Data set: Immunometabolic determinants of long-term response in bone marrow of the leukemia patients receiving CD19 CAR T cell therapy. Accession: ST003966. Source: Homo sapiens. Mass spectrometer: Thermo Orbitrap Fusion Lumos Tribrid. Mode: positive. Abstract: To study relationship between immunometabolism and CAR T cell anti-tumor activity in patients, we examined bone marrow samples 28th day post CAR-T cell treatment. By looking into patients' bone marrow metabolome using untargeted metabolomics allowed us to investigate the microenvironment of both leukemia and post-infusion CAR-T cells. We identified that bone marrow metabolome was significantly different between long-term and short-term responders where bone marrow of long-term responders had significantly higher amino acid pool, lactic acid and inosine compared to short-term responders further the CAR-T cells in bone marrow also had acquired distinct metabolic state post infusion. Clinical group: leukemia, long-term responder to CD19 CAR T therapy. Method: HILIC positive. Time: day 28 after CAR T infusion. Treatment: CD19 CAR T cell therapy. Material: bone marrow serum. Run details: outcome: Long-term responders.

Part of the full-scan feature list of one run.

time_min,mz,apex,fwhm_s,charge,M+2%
1.56,583.2542,6.4e5,8,-,-
1.56,582.2454,4.3e5,6,-,-
1.56,451.3054,3.3e5,6,-,-
1.56,213.1133,2.1e5,22,-,-
1.56,134.0600,1.7e5,12,-,-
1.57,138.0913,6.6e5,15,-,-
1.57,215.1389,3.4e5,4,-,-
1.57,128.0706,2.9e5,13,-,-
1.57,267.1953,2.6e5,10,-,-
1.57,89.0597,2.3e5,10,-,-
1.57,227.2007,1.9e5,10,-,-
1.57,116.0706,1.8e5,33,-,-
1.58,239.1489,1.8e6,7,1,-
1.58,249.1850,8.7e5,11,-,-
1.58,446.2958,3.9e5,4,-,-
1.58,118.0862,3.6e5,10,-,-
1.58,261.1309,2.4e5,7,-,-
1.58,109.0648,1.8e5,36,-,-
1.59,219.0959,1.1e6,10,-,-
1.59,151.0965,6.2e5,10,-,-
1.59,256.1756,4.2e5,4,-,-
1.59,756.5530,3.9e5,22,-,-
1.59,780.5522,3.4e5,16,-,-
1.59,92.0369,2.6e5,18,-,-
1.59,230.1751,2.3e5,6,-,-
1.59,120.0808,2.2e5,34,-,-
1.59,165.9828,2.1e5,5,-,-
1.59,466.3607,2.0e5,10,-,-
1.59,218.0861,1.8e5,3,-,-
1.59,505.3509,1.7e5,7,-,-
1.60,156.1131,5.8e5,38,-,-
1.60,473.3198,2.0e5,2,-,-
1.60,547.2188,2.0e5,10,-,-
1.60,75.0998,1.8e5,3,-,-
1.61,124.0869,1.7e6,4,-,-
1.61,283.1752,9.4e5,4,-,-
1.61,212.1645,3.5e5,6,-,-
1.62,546.3546,7.2e5,36,1,-
1.62,731.6051,2.3e5,15,-,-
1.62,370.2946,2.2e5,38,-,-
